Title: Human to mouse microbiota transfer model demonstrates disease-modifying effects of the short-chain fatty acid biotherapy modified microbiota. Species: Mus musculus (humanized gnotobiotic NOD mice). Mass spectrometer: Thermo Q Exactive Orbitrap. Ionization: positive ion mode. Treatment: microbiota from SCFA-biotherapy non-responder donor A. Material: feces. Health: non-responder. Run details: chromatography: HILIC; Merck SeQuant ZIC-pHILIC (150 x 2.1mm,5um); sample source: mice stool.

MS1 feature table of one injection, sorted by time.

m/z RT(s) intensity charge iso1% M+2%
194.1029 646 2.4e6 - - -
310.1501 646 1.5e6 - - -
354.1180 646 1.1e6 - - -
307.1032 646 1.1e6 - - -
208.0974 647 3.2e6 - - -
373.1602 647 2.4e6 - - -
333.1340 647 1.7e6 - - -
333.1158 647 1.2e6 - - -
114.0552 647 1.0e6 - - -
217.0985 647 3.7e6 - - -
214.0715 647 2.9e6 - - -
329.1341 647 2.1e6 - - -
134.0603 647 2.0e6 - - -
298.0907 647 1.6e6 - - -
190.0983 647 1.2e6 - - -
224.1129 647 1.2e6 - - -
317.1344 647 1.2e6 - - -
167.0820 648 5.4e6 - - -
222.1341 648 3.3e6 - - -
221.0926 648 2.5e6 - - -
379.1805 648 1.8e6 - - -
406.1712 648 1.7e6 - - -
116.0496 648 1.7e6 - - -
188.1287 648 1.6e6 - - -
363.1554 648 1.3e6 - - -
417.2025 648 1.3e6 - - -
240.0982 648 1.2e6 - - -
271.0815 649 3.9e6 - - -
392.1555 649 3.7e6 - - -
187.0583 649 2.9e6 - - -
300.1200 649 2.5e6 - - -
508.1432 649 2.0e6 - - -
350.1816 649 2.0e6 - - -
498.1238 649 1.9e6 - - -
246.0170 649 1.7e6 - - -
165.0762 649 1.5e6 - - -
371.1445 649 1.2e6 - - -
432.1497 649 1.1e6 - - -
258.1457 649 1.0e6 - - -
342.1561 650 3.7e6 - - -
208.0279 650 3.2e6 - - -
361.1684 650 2.6e6 - - -
453.2353 650 2.5e6 - - -
208.0875 650 2.0e6 - - -
431.1806 650 1.1e6 - - -
208.1411 650 1.0e6 - - -
396.1288 650 1.0e6 - - -
175.0794 651 3.9e6 - - -
214.1080 651 3.9e6 - - -
227.1284 651 2.8e6 - - -
208.0772 651 2.7e6 - - -
146.0716 651 2.4e6 - - -
234.0876 651 1.9e6 - - -
244.1548 651 1.6e6 - - -
200.1032 651 1.6e6 - - -
144.0446 651 1.3e6 - - -
351.1552 651 1.3e6 - - -
221.1126 651 1.3e6 - - -
272.1493 651 1.1e6 - - -
208.0405 652 3.7e6 - - -
208.0231 652 3.0e6 - - -
265.1187 652 3.0e6 - - -
208.1182 652 2.2e6 - - -
257.1241 652 1.5e6 - - -
332.1828 652 1.2e6 - - -
439.2179 652 1.1e6 - - -
290.0867 652 1.0e6 - - -
252.1597 652 1.0e6 - - -
138.0495 653 2.8e6 - - -
217.1077 653 1.7e6 - - -
184.1086 654 4.2e6 - - -
295.1423 654 4.0e6 - - -
198.0877 654 2.7e6 - - -
382.1629 654 2.4e6 - - -
217.0897 654 1.8e6 - - -
299.1602 654 1.7e6 - - -
266.0887 654 1.7e6 - - -
159.0634 654 1.3e6 - - -
219.1061 654 1.2e6 - - -
418.1727 654 1.1e6 - - -
336.1921 654 1.1e6 - - -
243.0868 655 5.0e6 - - -
288.1437 655 4.5e6 - - -
308.1240 655 2.1e6 - - -
349.1517 655 1.9e6 - - -
400.1799 655 1.7e6 - - -
397.1616 655 1.5e6 - - -
142.0502 655 1.3e6 - - -
180.0660 655 1.2e6 - - -
253.0702 655 1.1e6 - - -
202.1191 656 4.4e6 - - -
334.1765 656 3.4e6 1 32 -
295.1657 656 1.8e6 - - -
282.0962 656 1.1e6 - - -
305.1501 657 2.8e6 - - -
340.1583 657 1.4e6 - - -
417.2010 657 1.4e6 - - -
225.1230 657 1.3e6 - - -
225.0983 657 1.3e6 - - -
316.1519 657 1.2e6 - - -
322.1505 657 1.1e6 - - -
92.1104 657 1.1e6 - - -
476.1744 657 1.6e6 - - -
182.0933 658 1.6e6 - - -
231.1067 658 1.2e6 - - -
289.1125 659 2.8e6 - - -
255.0973 659 2.1e6 - - -
421.1596 659 1.8e6 - - -
237.1350 659 1.7e6 - - -
236.1034 660 2.6e6 - - -
311.1600 660 1.7e6 - - -
118.1000 660 1.0e6 - - -
148.0608 661 3.3e6 - - -
265.1051 661 2.3e6 - - -
227.1139 661 1.7e6 - - -
356.1333 661 1.7e6 - - -
241.1071 661 1.6e6 - - -
179.1073 661 1.5e6 - - -
277.1550 661 1.3e6 - - -
368.1718 661 1.2e6 - - -
297.1813 662 4.2e6 - - -
228.0985 662 3.7e6 - - -
225.1125 662 2.0e6 - - -
86.0965 663 4.7e6 - - -
375.1926 663 4.3e6 1 27 -
243.1231 663 3.6e6 - - -
272.1249 663 2.6e6 - - -
270.1461 663 1.2e6 - - -
422.1654 663 1.1e6 - - -
320.1339 663 1.1e6 - - -
185.0644 663 1.1e6 - - -
514.2511 663 1.1e6 - - -
178.0715 664 2.0e6 - - -
236.0673 664 1.8e6 - - -
398.1674 664 1.1e6 - - -
410.2029 664 1.1e6 - - -
411.1851 664 1.1e6 - - -
174.1241 665 3.6e6 - - -
196.0612 665 2.9e6 - - -
147.0767 665 1.9e6 - - -
255.1457 665 1.5e6 - - -
329.1711 665 1.3e6 - - -
334.1499 665 1.2e6 - - -
210.0767 666 5.1e6 - - -
213.0872 666 3.2e6 - - -
382.1973 666 1.3e6 - - -
318.1675 666 1.1e6 - - -
359.1448 667 2.4e6 - - -
334.0924 667 1.9e6 - - -
129.0661 667 1.7e6 - - -
118.0953 667 1.4e6 - - -
450.1614 667 1.2e6 - - -
187.0719 667 3.1e6 - - -
278.0891 667 2.7e6 - - -
183.0749 667 2.2e6 - - -
371.1826 667 1.5e6 - - -
227.0532 667 1.4e6 - - -
385.1606 667 1.1e6 - - -
344.1328 668 2.7e6 - - -
412.1463 668 2.6e6 - - -
178.1080 668 2.0e6 - - -
328.1009 668 1.3e6 - - -
360.1288 668 1.3e6 - - -
906.4945 668 1.3e6 - - -
180.1163 668 1.2e6 - - -
275.1602 668 1.1e6 - - -
237.1237 669 1.5e6 - - -
209.0926 669 1.5e6 - - -
228.1236 669 1.1e6 - - -
278.1497 670 2.3e6 - - -
176.1285 670 2.1e6 - - -
351.1548 670 1.1e6 - - -
231.0867 671 1.9e6 - - -
430.1573 671 1.7e6 - - -
285.1444 671 1.5e6 - - -
553.2623 671 1.1e6 - - -
204.0331 672 3.8e6 - - -
332.1510 672 3.2e6 - - -
282.1084 672 2.2e6 - - -
368.1540 672 1.2e6 - - -
370.1496 672 1.0e6 - - -
265.1552 673 2.6e6 - - -
298.1146 673 1.5e6 - - -
343.1989 673 1.5e6 - - -
280.1654 673 1.4e6 - - -
292.1658 673 1.3e6 - - -
274.1282 674 2.5e6 - - -
190.0715 674 1.4e6 - - -
298.1490 674 1.2e6 - - -
376.1601 674 1.1e6 - - -
255.0862 674 1.0e6 - - -
128.0709 675 4.8e6 - - -
256.1300 675 3.1e6 - - -
238.1290 675 1.7e6 - - -
335.1607 675 1.0e6 - - -
188.1035 676 4.5e6 - - -
236.1288 676 3.2e6 - - -
195.1135 676 2.9e6 - - -
206.1392 676 1.4e6 - - -
321.0756 676 1.3e6 - - -
